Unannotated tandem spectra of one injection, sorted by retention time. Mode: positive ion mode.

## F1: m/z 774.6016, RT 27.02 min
peak	peak_mz	Abundance (%)
1	313.344	9
2	478.153	29
3	482.051	6
4	492.308	19
5	504.185	74
6	510.044	52
7	510.580	24
8	518.223	35
9	522.283	24
10	536.157	17
11	591.296	27
12	604.641	7
13	630.199	20
14	630.745	10
15	631.427	23
16	632.330	100
17	633.437	28
18	731.238	41

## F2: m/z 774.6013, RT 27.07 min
peak	peak_mz	Abundance (%)
1	313.264	11
2	421.962	8
3	436.192	8
4	478.221	36
5	492.291	36
6	504.206	52
7	510.088	46
8	518.275	25
9	522.278	8
10	536.047	31
11	536.637	8
12	577.289	8
13	612.260	8
14	630.453	14
15	631.312	16
16	632.332	100
17	633.452	41
18	731.199	42

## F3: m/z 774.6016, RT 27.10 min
peak	peak_mz	Abundance (%)
1	390.032	15
2	464.189	30
3	478.190	69
4	492.187	60
5	496.136	23
6	504.204	100
7	510.094	66
8	518.274	44
9	522.116	22
10	532.251	16
11	536.144	62
12	591.293	13
13	604.383	10
14	630.540	19
15	632.329	88
16	633.385	30
17	730.758	21
18	731.275	35

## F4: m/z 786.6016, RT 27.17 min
peak	peak_mz	Abundance (%)
1	475.976	7
2	496.213	9
3	502.157	75
4	504.207	100
5	506.268	28
6	520.484	8
7	522.189	78
8	524.268	92
9	530.212	22
10	548.335	7
11	603.268	24
12	628.974	7
13	631.287	12
14	644.438	18
15	726.323	7
16	736.028	6
17	767.600	19
18	768.698	12

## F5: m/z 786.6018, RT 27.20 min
peak	peak_mz	Abundance (%)
1	288.064	7
2	311.158	7
3	478.265	13
4	502.281	100
5	504.202	74
6	506.124	41
7	522.076	62
8	524.191	93
9	530.117	8
10	548.153	12
11	550.397	7
12	603.444	29
13	644.492	14
14	645.336	7
15	656.027	5
16	663.784	5
17	727.235	5
18	768.394	11

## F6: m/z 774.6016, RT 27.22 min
peak	peak_mz	Abundance (%)
1	478.144	63
2	478.796	11
3	492.234	42
4	496.101	25
5	504.189	100
6	509.836	27
7	510.448	41
8	518.285	70
9	522.113	25
10	536.147	83
11	550.144	16
12	591.283	20
13	604.426	10
14	630.318	22
15	631.241	25
16	632.355	63
17	633.248	28
18	731.259	12

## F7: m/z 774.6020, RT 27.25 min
peak	peak_mz	Abundance (%)
1	464.383	7
2	478.307	75
3	492.204	48
4	496.174	20
5	504.213	81
6	510.235	70
7	518.210	28
8	521.881	8
9	522.448	8
10	524.309	12
11	535.656	9
12	536.299	33
13	591.394	31
14	630.345	18
15	631.310	11
16	632.272	100
17	633.300	34
18	731.036	16

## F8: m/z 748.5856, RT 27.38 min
peak	peak_mz	Abundance (%)
1	462.922	10
2	464.112	20
3	477.828	12
4	478.360	31
5	482.213	5
6	492.195	10
7	496.204	11
8	506.295	8
9	510.216	32
10	524.183	17
11	564.226	6
12	578.337	8
13	604.406	9
14	605.389	16
15	606.393	100
16	607.362	12
17	705.344	8
18	730.201	8

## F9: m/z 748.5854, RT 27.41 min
peak	peak_mz	Abundance (%)
1	430.969	7
2	463.100	10
3	464.177	24
4	478.165	48
5	483.439	7
6	492.128	22
7	496.341	7
8	506.328	16
9	508.235	8
10	509.109	8
11	510.079	32
12	513.816	6
13	524.146	12
14	604.419	25
15	605.450	55
16	606.342	100
17	607.334	71
18	705.231	12

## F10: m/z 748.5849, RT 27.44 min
peak	peak_mz	Abundance (%)
1	310.226	10
2	407.502	7
3	463.292	15
4	464.318	15
5	478.264	48
6	492.293	28
7	496.031	10
8	508.252	7
9	509.148	11
10	510.323	36
11	524.469	12
12	565.271	7
13	604.379	37
14	605.448	16
15	606.282	100
16	607.248	62
17	705.164	9
18	730.238	5

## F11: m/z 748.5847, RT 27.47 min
peak	peak_mz	Abundance (%)
1	392.253	7
2	463.160	15
3	464.201	18
4	478.204	58
5	479.283	10
6	490.827	13
7	492.313	22
8	508.224	12
9	509.335	11
10	510.197	43
11	524.133	6
12	603.552	9
13	604.387	25
14	605.264	34
15	606.326	100
16	607.349	13
17	705.073	9
18	730.073	14

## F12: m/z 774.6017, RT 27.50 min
peak	peak_mz	Abundance (%)
1	313.226	14
2	478.243	60
3	490.241	43
4	492.382	77
5	504.347	100
6	509.855	25
7	510.357	90
8	518.351	51
9	522.247	16
10	524.236	28
11	536.316	35
12	577.343	18
13	591.003	58
14	631.029	37
15	632.228	21
16	633.088	57
17	731.209	25
18	756.412	17

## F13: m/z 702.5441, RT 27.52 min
peak	peak_mz	Abundance (%)
1	266.169	12
2	292.199	4
3	313.103	10
4	339.112	23
5	364.106	100
6	390.115	81
7	684.253	16

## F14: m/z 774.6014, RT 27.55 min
peak	peak_mz	Abundance (%)
1	413.224	14
2	473.136	11
3	478.369	48
4	490.235	24
5	492.259	100
6	496.444	12
7	504.181	68
8	506.282	10
9	510.119	65
10	518.367	30
11	522.319	21
12	524.225	33
13	536.058	18
14	591.337	37
15	630.472	10
16	632.035	39
17	633.139	30
18	737.679	11

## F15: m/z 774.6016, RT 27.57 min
peak	peak_mz	Abundance (%)
1	385.446	5
2	478.103	34
3	490.070	10
4	492.066	51
5	504.175	100
6	506.214	14
7	510.108	77
8	518.392	26
9	524.279	8
10	536.236	51
11	591.289	37
12	612.092	16
13	630.287	7
14	631.528	8
15	632.362	20
16	633.437	17
17	714.568	11
18	731.255	25

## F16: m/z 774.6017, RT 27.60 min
peak	peak_mz	Abundance (%)
1	414.272	12
2	478.310	19
3	490.278	31
4	492.178	42
5	496.181	26
6	504.295	100
7	509.774	11
8	510.374	41
9	518.273	20
10	524.181	28
11	536.163	19
12	577.348	12
13	591.324	12
14	626.332	10
15	632.082	20
16	632.995	10
17	731.155	27
18	731.801	12

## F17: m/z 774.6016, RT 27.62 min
peak	peak_mz	Abundance (%)
1	339.266	14
2	478.032	53
3	490.236	32
4	491.444	14
5	492.307	88
6	495.992	24
7	504.253	87
8	506.245	11
9	510.190	100
10	518.291	47
11	522.175	9
12	524.131	28
13	536.088	25
14	589.285	9
15	591.366	28
16	632.229	21
17	731.088	16
18	731.608	11

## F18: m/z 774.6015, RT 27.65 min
peak	peak_mz	Abundance (%)
1	477.845	18
2	478.375	10
3	490.112	14
4	492.126	50
5	496.088	17
6	504.238	100
7	510.154	59
8	518.260	16
9	522.230	11
10	524.188	32
11	536.125	24
12	577.125	8
13	591.334	26
14	632.005	7
15	632.516	16
16	633.233	11
17	730.289	11
18	731.189	45

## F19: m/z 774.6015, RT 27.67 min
peak	peak_mz	Abundance (%)
1	478.189	15
2	490.144	32
3	492.161	86
4	496.154	18
5	504.093	97
6	506.152	19
7	510.206	100
8	518.224	26
9	522.086	29
10	523.461	15
11	524.151	46
12	536.113	23
13	591.227	43
14	631.307	16
15	632.441	40
16	633.422	16
17	731.189	51
18	756.930	15

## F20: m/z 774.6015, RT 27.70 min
peak	peak_mz	Abundance (%)
1	414.222	13
2	445.040	7
3	478.326	23
4	481.133	8
5	490.273	38
6	492.181	58
7	496.311	11
8	504.245	89
9	510.069	97
10	518.321	17
11	522.034	28
12	524.197	24
13	536.184	29
14	591.433	18
15	612.190	8
16	632.096	23
17	633.208	12
18	731.174	100

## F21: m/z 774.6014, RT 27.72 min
peak	peak_mz	Abundance (%)
1	478.116	28
2	490.138	17
3	492.227	24
4	496.110	13
5	504.183	82
6	506.301	16
7	508.073	14
8	510.200	34
9	518.402	19
10	522.016	14
11	523.930	35
12	536.247	9
13	591.592	10
14	630.290	13
15	631.293	7
16	632.009	23
17	632.874	18
18	731.383	100

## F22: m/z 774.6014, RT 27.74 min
peak	peak_mz	Abundance (%)
1	313.014	7
2	478.230	12
3	489.952	6
4	490.460	7
5	492.298	27
6	496.234	8
7	504.161	42
8	506.166	9
9	510.303	51
10	518.312	16
11	522.310	15
12	524.172	13
13	536.026	6
14	591.176	10
15	631.501	6
16	632.329	18
17	633.433	14
18	731.232	100

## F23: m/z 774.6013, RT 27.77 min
peak	peak_mz	Abundance (%)
1	339.309	6
2	414.189	6
3	463.107	5
4	478.334	10
5	490.333	26
6	492.242	36
7	504.276	62
8	506.286	17
9	509.379	6
10	510.182	64
11	522.168	14
12	524.249	16
13	535.907	10
14	591.335	10
15	630.267	6
16	632.364	23
17	731.161	100
18	744.201	5

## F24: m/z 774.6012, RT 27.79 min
peak	peak_mz	Abundance (%)
1	370.992	6
2	463.072	4
3	477.999	10
4	490.114	5
5	492.220	16
6	503.853	8
7	504.384	27
8	506.284	9
9	510.237	34
10	518.269	10
11	521.826	6
12	524.168	9
13	536.245	6
14	591.273	9
15	630.916	4
16	632.318	39
17	633.423	15
18	731.177	100

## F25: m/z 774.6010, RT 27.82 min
peak	peak_mz	Abundance (%)
1	414.259	5
2	478.436	6
3	490.181	16
4	492.266	16
5	503.682	4
6	504.344	37
7	506.113	14
8	510.137	46
9	518.187	8
10	522.045	4
11	523.993	7
12	591.345	12
13	630.323	4
14	631.242	13
15	631.841	4
16	632.381	33
17	633.168	9
18	731.138	100

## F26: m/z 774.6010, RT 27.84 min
peak	peak_mz	Abundance (%)
1	462.760	5
2	480.922	7
3	490.671	6
4	492.157	6
5	496.161	8
6	504.194	47
7	510.230	32
8	518.136	4
9	524.290	27
10	591.417	10
11	630.416	10
12	631.354	6
13	632.295	46
14	633.312	13
15	634.081	8
16	712.036	4
17	731.118	100
18	731.795	13

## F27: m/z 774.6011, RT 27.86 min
peak	peak_mz	Abundance (%)
1	414.294	6
2	463.138	7
3	478.255	7
4	492.234	27
5	496.115	7
6	504.147	52
7	506.320	7
8	508.075	5
9	510.159	31
10	518.324	9
11	524.242	20
12	591.314	8
13	630.300	6
14	631.301	11
15	632.300	41
16	633.265	9
17	651.364	4
18	731.175	100

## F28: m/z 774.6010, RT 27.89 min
peak	peak_mz	Abundance (%)
1	414.212	9
2	490.119	20
3	492.250	33
4	504.174	35
5	506.473	9
6	510.109	40
7	518.178	12
8	524.064	5
9	524.707	4
10	591.489	11
11	630.249	10
12	631.310	10
13	632.323	30
14	633.218	14
15	675.127	4
16	730.514	5
17	731.263	100
18	755.699	6

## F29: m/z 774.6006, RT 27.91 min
peak	peak_mz	Abundance (%)
1	414.240	3
2	463.131	2
3	490.146	7
4	492.157	20
5	504.273	28
6	506.359	7
7	510.332	28
8	518.285	2
9	522.016	4
10	524.037	8
11	536.370	3
12	591.416	12
13	630.324	4
14	631.154	6
15	632.281	15
16	633.217	14
17	667.843	3
18	731.179	100

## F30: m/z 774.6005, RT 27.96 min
peak	peak_mz	Abundance (%)
1	463.091	3
2	478.252	6
3	490.182	11
4	492.147	16
5	504.190	29
6	506.172	9
7	508.618	3
8	510.097	26
9	517.945	3
10	518.502	3
11	523.866	6
12	630.464	8
13	631.193	3
14	632.371	34
15	632.932	6
16	633.442	11
17	731.145	100
18	731.682	5

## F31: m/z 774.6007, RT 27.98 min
peak	peak_mz	Abundance (%)
1	414.088	3
2	463.062	3
3	478.361	3
4	490.185	4
5	492.117	13
6	504.230	22
7	506.312	4
8	508.050	2
9	509.083	2
10	510.199	15
11	524.292	5
12	630.340	6
13	631.314	5
14	632.305	30
15	633.216	9
16	731.133	100
17	731.690	4

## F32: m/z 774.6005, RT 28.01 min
peak	peak_mz	Abundance (%)
1	413.932	3
2	463.303	4
3	478.241	7
4	481.046	5
5	490.113	5
6	492.340	10
7	504.112	22
8	506.262	8
9	510.077	14
10	524.278	5
11	589.345	3
12	591.119	3
13	630.236	4
14	631.329	6
15	632.296	33
16	633.349	19
17	730.570	3
18	731.191	100

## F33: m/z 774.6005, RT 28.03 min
peak	peak_mz	Abundance (%)
1	414.084	7
2	463.267	4
3	478.046	3
4	490.045	5
5	492.247	11
6	504.024	18
7	506.156	2
8	509.377	3
9	510.243	18
10	523.980	5
11	591.432	5
12	630.175	4
13	631.453	6
14	632.396	26
15	633.441	10
16	651.240	4
17	731.151	100
18	731.693	7

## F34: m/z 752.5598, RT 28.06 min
peak	peak_mz	Abundance (%)
1	294.221	11
2	361.109	16
3	392.125	100
4	734.260	8

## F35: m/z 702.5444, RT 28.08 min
peak	peak_mz	Abundance (%)
1	266.193	11
2	292.221	2
3	313.164	5
4	339.153	21
5	364.124	100
6	390.133	36
7	392.130	7
8	684.268	11

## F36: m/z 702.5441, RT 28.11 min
peak	peak_mz	Abundance (%)
1	266.178	12
2	313.156	5
3	339.141	22
4	364.099	100
5	390.087	37
6	392.116	8
7	684.248	10

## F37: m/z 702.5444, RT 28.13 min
peak	peak_mz	Abundance (%)
1	266.166	12
2	313.157	5
3	339.124	22
4	364.100	100
5	390.101	34
6	392.114	7
7	684.247	11

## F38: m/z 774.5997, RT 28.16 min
peak	peak_mz	Abundance (%)
1	413.922	3
2	463.121	3
3	480.939	3
4	490.273	5
5	492.244	4
6	504.273	7
7	510.093	8
8	524.245	3
9	591.289	3
10	630.276	6
11	631.124	3
12	632.241	23
13	633.374	12
14	651.383	3
15	731.168	100

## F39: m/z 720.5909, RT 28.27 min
peak	peak_mz	Abundance (%)
1	447.449	4
2	464.159	11
3	478.314	23
4	479.215	4
5	480.230	12
6	481.656	3
7	482.222	100
8	537.355	14
9	577.331	5
10	578.035	20
11	578.578	25
12	579.285	40
13	675.375	4
14	685.027	3
15	701.440	11
16	701.974	3
17	703.437	6
18	707.236	12

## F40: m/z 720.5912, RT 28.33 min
peak	peak_mz	Abundance (%)
1	353.366	4
2	464.098	10
3	478.318	32
4	479.354	7
5	481.568	11
6	482.316	100
7	510.330	5
8	537.221	26
9	578.314	62
10	579.346	55
11	603.249	5
12	607.382	3
13	616.955	3
14	657.050	9
15	657.614	3
16	675.303	3
17	701.522	35
18	702.656	3

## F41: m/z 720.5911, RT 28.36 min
peak	peak_mz	Abundance (%)
1	385.334	8
2	446.119	3
3	464.352	7
4	478.376	30
5	479.555	3
6	481.551	3
7	482.254	100
8	536.967	10
9	537.550	4
10	560.114	3
11	577.404	5
12	578.305	70
13	579.068	26
14	605.378	10
15	675.545	6
16	701.350	50
17	702.498	23
18	710.618	5

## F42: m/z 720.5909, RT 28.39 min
peak	peak_mz	Abundance (%)
1	340.153	14
2	464.189	6
3	478.176	21
4	479.194	5
5	481.203	4
6	482.288	99
7	537.408	13
8	577.309	13
9	578.398	51
10	579.386	38
11	589.340	6
12	601.637	3
13	620.175	7
14	657.045	4
15	701.464	100
16	702.432	38
17	703.096	8
18	711.044	4

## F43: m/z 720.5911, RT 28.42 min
peak	peak_mz	Abundance (%)
1	464.081	8
2	478.018	21
3	479.291	11
4	480.375	13
5	482.189	100
6	537.319	31
7	577.550	7
8	578.197	65
9	579.459	100
10	598.972	14
11	605.190	25
12	620.360	8
13	657.421	23
14	674.371	14
15	687.525	7
16	701.467	77
17	702.420	43
18	703.194	11

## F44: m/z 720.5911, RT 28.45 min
peak	peak_mz	Abundance (%)
1	345.970	5
2	390.470	7
3	464.246	9
4	478.176	15
5	478.996	15
6	482.228	100
7	498.442	5
8	537.398	20
9	578.267	64
10	579.379	83
11	599.120	6
12	602.069	10
13	605.407	29
14	684.215	9
15	700.368	9
16	701.389	73
17	702.185	55
18	702.861	27

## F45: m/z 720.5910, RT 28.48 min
peak	peak_mz	Abundance (%)
1	434.458	5
2	478.098	8
3	482.243	48
4	537.404	17
5	564.489	6
6	566.943	7
7	577.482	8
8	578.377	66
9	579.413	83
10	601.457	3
11	605.467	8
12	621.124	3
13	677.631	4
14	681.053	4
15	701.450	100
16	702.387	61
17	703.248	21
18	711.297	4

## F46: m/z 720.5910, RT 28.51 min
peak	peak_mz	Abundance (%)
1	329.283	4
2	464.336	9
3	478.371	7
4	479.297	6
5	482.181	25
6	537.361	11
7	577.011	7
8	577.620	4
9	578.377	43
10	579.273	100
11	604.986	10
12	605.500	22
13	675.281	8
14	684.985	8
15	701.401	58
16	701.946	14
17	702.593	29
18	703.265	8

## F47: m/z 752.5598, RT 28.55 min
peak	peak_mz	Abundance (%)
1	294.230	12
2	361.133	16
3	392.144	100
4	734.261	8

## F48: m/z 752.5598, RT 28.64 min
peak	peak_mz	Abundance (%)
1	294.220	12
2	361.107	16
3	392.137	100
4	734.236	8

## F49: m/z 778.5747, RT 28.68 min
peak	peak_mz	Abundance (%)
1	294.199	14
2	364.071	3
3	387.127	29
4	390.108	2
5	392.139	100
6	418.107	14
7	637.124	4
8	760.279	10

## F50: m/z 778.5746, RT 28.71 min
peak	peak_mz	Abundance (%)
1	294.191	16
2	361.209	2
3	364.116	4
4	387.121	31
5	390.125	2
6	392.109	100
7	418.125	17
8	637.175	4
9	760.301	12

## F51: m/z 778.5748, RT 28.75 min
peak	peak_mz	Abundance (%)
1	294.177	15
2	364.112	3
3	387.146	29
4	390.190	2
5	392.124	100
6	418.129	17
7	637.112	4
8	760.229	11

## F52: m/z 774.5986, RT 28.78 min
peak	peak_mz	Abundance (%)
1	338.285	9
2	339.132	22
3	414.116	3
4	435.998	10
5	463.150	3
6	492.239	2
7	633.312	10
8	651.409	3
9	731.214	100
10	731.806	2
11	756.091	7

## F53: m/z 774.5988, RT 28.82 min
peak	peak_mz	Abundance (%)
1	338.137	8
2	339.208	26
3	414.157	4
4	436.138	10
5	462.950	5
6	490.140	2
7	633.235	11
8	730.499	2
9	731.154	100
10	756.082	9

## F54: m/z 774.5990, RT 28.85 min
peak	peak_mz	Abundance (%)
1	338.246	7
2	339.109	27
3	414.185	4
4	436.040	10
5	463.123	5
6	480.987	5
7	633.279	12
8	651.404	2
9	731.161	100
10	755.966	4
11	756.532	5

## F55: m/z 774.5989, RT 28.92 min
peak	peak_mz	Abundance (%)
1	338.170	5
2	339.127	19
3	414.228	5
4	435.932	9
5	463.186	5
6	480.974	2
7	633.230	14
8	651.472	2
9	731.154	100
10	731.710	7
11	756.217	4

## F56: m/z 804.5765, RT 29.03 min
peak	peak_mz	Abundance (%)
1	266.142	3
2	364.104	18
3	390.098	6
4	415.144	3
5	418.166	3
6	441.096	12
7	444.292	5
8	605.379	3
9	619.284	100
10	786.434	5

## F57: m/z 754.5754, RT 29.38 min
peak	peak_mz	Abundance (%)
1	292.140	3
2	364.108	14
3	365.159	6
4	390.103	34
5	391.186	6
6	392.166	11
7	393.186	9
8	394.124	5
9	416.104	4
10	418.118	4
11	613.196	100
12	736.367	7

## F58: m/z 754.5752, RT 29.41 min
peak	peak_mz	Abundance (%)
1	266.230	3
2	269.052	2
3	292.171	4
4	294.202	3
5	363.112	3
6	364.094	17
7	365.120	9
8	390.120	41
9	391.156	6
10	392.159	11
11	393.141	11
12	394.189	4
13	416.212	5
14	418.196	3
15	612.520	4
16	613.205	100
17	736.229	6

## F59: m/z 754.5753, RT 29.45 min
peak	peak_mz	Abundance (%)
1	266.236	4
2	292.183	3
3	362.049	2
4	363.130	2
5	364.122	22
6	365.187	9
7	390.108	40
8	391.175	8
9	392.158	12
10	393.186	12
11	394.278	5
12	416.114	4
13	418.132	3
14	613.217	100
15	736.265	8

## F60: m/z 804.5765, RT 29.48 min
peak	peak_mz	Abundance (%)
1	294.273	4
2	364.119	7
3	390.158	3
4	392.158	19
5	413.139	5
6	418.116	2
7	441.222	2
8	444.155	5
9	446.153	15
10	619.280	100
11	786.183	6

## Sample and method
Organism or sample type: Homo sapiens
Preparation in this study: Lipid extraction from cultured fibroblasts; lipidomics by LC-MS.
Sample: genotype: PEX3 knockdown; treatment: human cytomegalovirus infection; material: fibroblast cells
Project: MetaboLights MTBLS652 - GNPS Infection-Induced Peroxisome Biogenesis Is a Metabolic Strategy for Herpesvirus Replication
Keywords: GNPS Metabolomics MetaboLights
